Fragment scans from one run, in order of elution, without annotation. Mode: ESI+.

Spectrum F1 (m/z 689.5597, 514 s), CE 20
#m/z RA
184.073 100

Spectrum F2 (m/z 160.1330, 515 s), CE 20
#m/z RA
114.128 100

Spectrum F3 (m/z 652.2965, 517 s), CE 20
#m/z RA
447.228 100
652.303 100

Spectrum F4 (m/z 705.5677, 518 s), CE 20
#m/z RA
184.073 100
703.576 47
185.077 8

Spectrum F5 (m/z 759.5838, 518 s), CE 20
#m/z RA
184.072 100
185.076 6

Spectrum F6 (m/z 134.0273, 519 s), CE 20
#m/z RA
88.021 100

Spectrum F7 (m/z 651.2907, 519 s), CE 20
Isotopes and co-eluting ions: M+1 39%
#m/z RA
447.225 100
376.186 85

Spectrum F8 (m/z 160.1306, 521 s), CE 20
#m/z RA
114.128 100

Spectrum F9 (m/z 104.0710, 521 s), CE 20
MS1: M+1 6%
#m/z RA
104.071 100

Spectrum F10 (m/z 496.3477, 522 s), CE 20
#m/z RA
184.072 100
104.108 69
478.330 9
105.111 6

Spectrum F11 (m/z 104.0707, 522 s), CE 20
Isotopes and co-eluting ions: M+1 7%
#m/z RA
104.071 100

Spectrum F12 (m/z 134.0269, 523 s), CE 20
#m/z RA
88.022 100

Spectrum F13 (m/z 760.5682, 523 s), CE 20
#m/z RA
758.570 100
184.073 90
185.077 4

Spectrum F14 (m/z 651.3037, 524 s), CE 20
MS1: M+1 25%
#m/z RA
651.299 100
263.101 43
447.219 36
376.188 36

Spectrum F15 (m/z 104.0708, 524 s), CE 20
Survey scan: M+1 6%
#m/z RA
104.071 100

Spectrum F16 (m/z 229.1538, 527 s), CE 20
#m/z RA
229.154 100
142.086 52

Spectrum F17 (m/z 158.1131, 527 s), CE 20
#m/z RA
114.128 100

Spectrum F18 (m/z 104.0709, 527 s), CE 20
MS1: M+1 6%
#m/z RA
104.071 100
103.054 38

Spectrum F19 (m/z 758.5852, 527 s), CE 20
#m/z RA
184.073 100
185.076 5

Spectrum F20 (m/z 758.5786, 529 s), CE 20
#m/z RA
758.568 100
184.072 77
185.076 4
756.548 3

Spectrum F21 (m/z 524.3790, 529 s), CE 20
#m/z RA
524.371 100
184.072 64
104.107 53
522.354 36
506.363 4

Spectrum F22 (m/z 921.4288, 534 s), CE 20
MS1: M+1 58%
#m/z RA
921.428 100

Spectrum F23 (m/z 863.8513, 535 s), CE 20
#m/z RA
166.086 100
698.789 20
699.294 15

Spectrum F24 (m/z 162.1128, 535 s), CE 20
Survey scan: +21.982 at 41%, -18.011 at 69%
#m/z RA
120.081 100
103.055 27
79.054 5
93.070 4

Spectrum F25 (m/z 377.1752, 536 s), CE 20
#m/z RA
212.094 100
213.097 8
214.091 5
120.081 3

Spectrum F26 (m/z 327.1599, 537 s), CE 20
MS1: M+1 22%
#m/z RA
212.094 100
166.086 16
120.081 15
213.097 9
214.092 5
116.070 3

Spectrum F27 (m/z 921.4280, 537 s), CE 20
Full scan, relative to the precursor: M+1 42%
#m/z RA
921.432 100
116.070 11

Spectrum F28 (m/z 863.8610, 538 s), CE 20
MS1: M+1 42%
#m/z RA
166.086 100
698.789 20
167.089 19

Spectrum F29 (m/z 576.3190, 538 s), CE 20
#m/z RA
116.071 100
166.087 29

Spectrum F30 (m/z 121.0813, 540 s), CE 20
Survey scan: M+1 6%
#m/z RA
103.054 100
105.045 31
91.054 27
77.038 24
93.070 15
95.049 15
121.084 13
104.058 9
102.046 4

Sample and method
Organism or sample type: Homo sapiens
MS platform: Bruker Impact II QqTOF
Preparation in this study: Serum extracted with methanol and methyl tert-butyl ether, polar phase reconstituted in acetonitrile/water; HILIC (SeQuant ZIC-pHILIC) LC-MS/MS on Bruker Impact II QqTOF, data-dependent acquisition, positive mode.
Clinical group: compensated NAFLD-related cirrhosis
Method: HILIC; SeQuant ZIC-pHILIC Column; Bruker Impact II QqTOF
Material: serum
Sample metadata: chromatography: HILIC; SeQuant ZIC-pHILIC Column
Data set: Cirrhosis-related metabolomics study
